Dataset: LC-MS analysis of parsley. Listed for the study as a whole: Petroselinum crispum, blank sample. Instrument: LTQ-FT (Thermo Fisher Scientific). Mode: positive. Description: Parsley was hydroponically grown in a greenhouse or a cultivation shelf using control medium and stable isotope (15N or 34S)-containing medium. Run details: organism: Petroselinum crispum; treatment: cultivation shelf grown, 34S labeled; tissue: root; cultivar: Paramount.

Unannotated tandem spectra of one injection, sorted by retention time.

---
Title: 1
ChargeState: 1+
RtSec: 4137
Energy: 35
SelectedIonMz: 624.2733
mz: [477.2699,495.2062,606.3583]
intensity: [999,21,22]

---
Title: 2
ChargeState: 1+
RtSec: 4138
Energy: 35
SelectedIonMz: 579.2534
mz: [281.2109,300.1896,385.1520,410.2391,427.2785,433.2181,450.3436,534.4277,561.3535,562.3309]
intensity: [122,210,222,135,145,661,198,123,192,999]

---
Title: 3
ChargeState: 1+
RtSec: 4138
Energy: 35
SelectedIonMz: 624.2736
mz: [477.2991,495.3275]
intensity: [999,26]

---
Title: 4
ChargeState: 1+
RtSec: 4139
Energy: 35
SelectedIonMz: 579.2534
mz: [300.2195,385.1904,404.3275,411.1992,433.2919,434.2863,450.2031,561.5772,562.3808,563.4316]
intensity: [169,313,162,175,672,197,189,249,999,296]

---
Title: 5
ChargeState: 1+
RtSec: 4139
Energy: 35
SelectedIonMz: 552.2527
mz: [274.0742,279.1835,280.2961,310.1169,405.3024,406.4065,423.1151,477.2960,534.2991,535.3280]
intensity: [278,655,155,58,999,256,227,106,58,53]

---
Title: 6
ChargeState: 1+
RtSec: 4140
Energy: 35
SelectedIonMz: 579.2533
mz: [300.1231,368.1902,385.2294,411.3054,427.2363,433.3165,450.3238,534.3304,561.5071,562.3306]
intensity: [186,171,300,166,158,736,170,147,277,999]

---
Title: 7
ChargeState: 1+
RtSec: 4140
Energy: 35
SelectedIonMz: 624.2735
mz: [477.2992,495.1108]
intensity: [999,28]

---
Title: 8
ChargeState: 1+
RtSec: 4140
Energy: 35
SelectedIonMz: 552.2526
mz: [181.0114,199.1400,243.1892,274.1960,279.2004,310.2509,405.2792,423.2981,477.3055,534.4359]
intensity: [36,33,35,229,660,68,999,151,163,75]

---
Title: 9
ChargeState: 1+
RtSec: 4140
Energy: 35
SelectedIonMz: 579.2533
mz: [300.1222,385.1562,404.4188,411.2616,433.2367,434.3620,450.2234,561.5385,562.3737,563.3194]
intensity: [196,292,135,190,744,170,193,285,999,266]

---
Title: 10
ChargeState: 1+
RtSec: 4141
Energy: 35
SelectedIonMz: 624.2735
mz: [477.3336,478.3922,495.1835]
intensity: [999,236,35]

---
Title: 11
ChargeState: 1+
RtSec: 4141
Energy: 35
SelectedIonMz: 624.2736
mz: [477.2870,495.3295]
intensity: [999,26]

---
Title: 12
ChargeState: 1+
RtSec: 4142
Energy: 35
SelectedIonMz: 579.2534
mz: [300.1779,368.1514,385.1818,410.2588,411.2888,427.2587,433.2294,450.3084,561.4981,562.3914]
intensity: [188,153,223,168,175,146,734,203,254,999]

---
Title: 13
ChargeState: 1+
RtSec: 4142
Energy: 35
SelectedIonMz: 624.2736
mz: [477.3169,478.3340,495.2197]
intensity: [999,229,39]

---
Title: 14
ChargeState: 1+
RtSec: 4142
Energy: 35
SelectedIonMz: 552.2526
mz: [181.0775,199.1350,274.1921,279.1853,310.1397,405.2559,422.4995,423.1793,477.3752,534.4664]
intensity: [36,23,182,582,55,999,25,142,140,59]

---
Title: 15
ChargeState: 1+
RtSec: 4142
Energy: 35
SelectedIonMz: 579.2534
mz: [300.0383,385.2005,411.2114,433.2911,434.3502,450.3127,534.4119,561.5434,562.3693,563.4099]
intensity: [186,285,226,667,185,155,151,293,999,293]

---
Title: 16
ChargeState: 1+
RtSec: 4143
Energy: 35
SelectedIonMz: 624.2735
mz: [477.3223,495.2325]
intensity: [999,24]

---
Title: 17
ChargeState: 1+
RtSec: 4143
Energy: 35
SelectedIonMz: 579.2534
mz: [300.1439,385.2342,404.2144,410.2049,427.2516,433.2716,450.2816,534.3442,561.3467,562.3791]
intensity: [212,275,130,129,136,680,203,163,234,999]

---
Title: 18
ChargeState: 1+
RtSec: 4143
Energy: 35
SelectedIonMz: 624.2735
mz: [477.3100,478.3387,495.2278]
intensity: [999,252,42]

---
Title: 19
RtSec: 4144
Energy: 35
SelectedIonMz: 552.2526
mz: [181.0886,274.0603,279.1898,310.1722,320.3212,405.2465,423.3222,477.4135,533.4944,534.3566]
intensity: [28,136,451,40,22,999,144,124,31,65]

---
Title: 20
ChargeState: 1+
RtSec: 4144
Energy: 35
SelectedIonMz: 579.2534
mz: [300.0959,385.1489,410.2654,411.2863,433.2850,450.3118,534.2926,561.4831,562.3344,563.3232]
intensity: [226,299,166,147,683,210,155,309,999,305]

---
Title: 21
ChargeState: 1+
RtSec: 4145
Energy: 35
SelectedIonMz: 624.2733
mz: [477.2838]
intensity: [999]

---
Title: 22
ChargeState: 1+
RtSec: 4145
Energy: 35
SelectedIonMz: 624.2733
mz: [477.3267,478.3193,495.1986]
intensity: [999,237,36]

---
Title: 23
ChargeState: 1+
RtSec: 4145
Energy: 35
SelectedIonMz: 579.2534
mz: [300.1224,368.0657,385.2164,410.2667,411.2095,427.3622,433.3211,450.4277,561.5421,562.3672]
intensity: [213,169,306,181,175,160,810,208,295,999]

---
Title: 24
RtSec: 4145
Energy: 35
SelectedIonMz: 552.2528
mz: [181.0505,274.1375,279.1429,310.1766,405.2698,423.1242,477.2612,534.3982]
intensity: [25,98,342,34,999,129,135,58]

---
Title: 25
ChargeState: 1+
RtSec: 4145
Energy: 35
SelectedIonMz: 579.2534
mz: [300.0302,385.1764,411.2193,427.1832,433.2386,434.3089,450.2888,561.3400,562.3256,563.3544]
intensity: [178,270,186,134,634,142,187,204,999,253]

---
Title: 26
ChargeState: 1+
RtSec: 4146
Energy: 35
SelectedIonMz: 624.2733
mz: [477.3355,495.3261]
intensity: [999,23]

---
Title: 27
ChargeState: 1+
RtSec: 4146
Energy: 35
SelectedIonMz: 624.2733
mz: [477.3229,478.3408,495.1775]
intensity: [999,241,28]

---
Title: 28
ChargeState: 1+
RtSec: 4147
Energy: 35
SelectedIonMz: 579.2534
mz: [300.1578,385.2819,410.2377,411.1873,427.1906,433.2654,450.3220,534.3716,561.6625,562.4013]
intensity: [224,290,137,189,128,684,245,157,404,999]

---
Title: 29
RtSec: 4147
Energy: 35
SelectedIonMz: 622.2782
mz: [475.3411,493.3552]
intensity: [999,25]

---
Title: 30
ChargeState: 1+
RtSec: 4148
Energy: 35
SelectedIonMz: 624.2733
mz: [477.3049,495.3055]
intensity: [999,23]
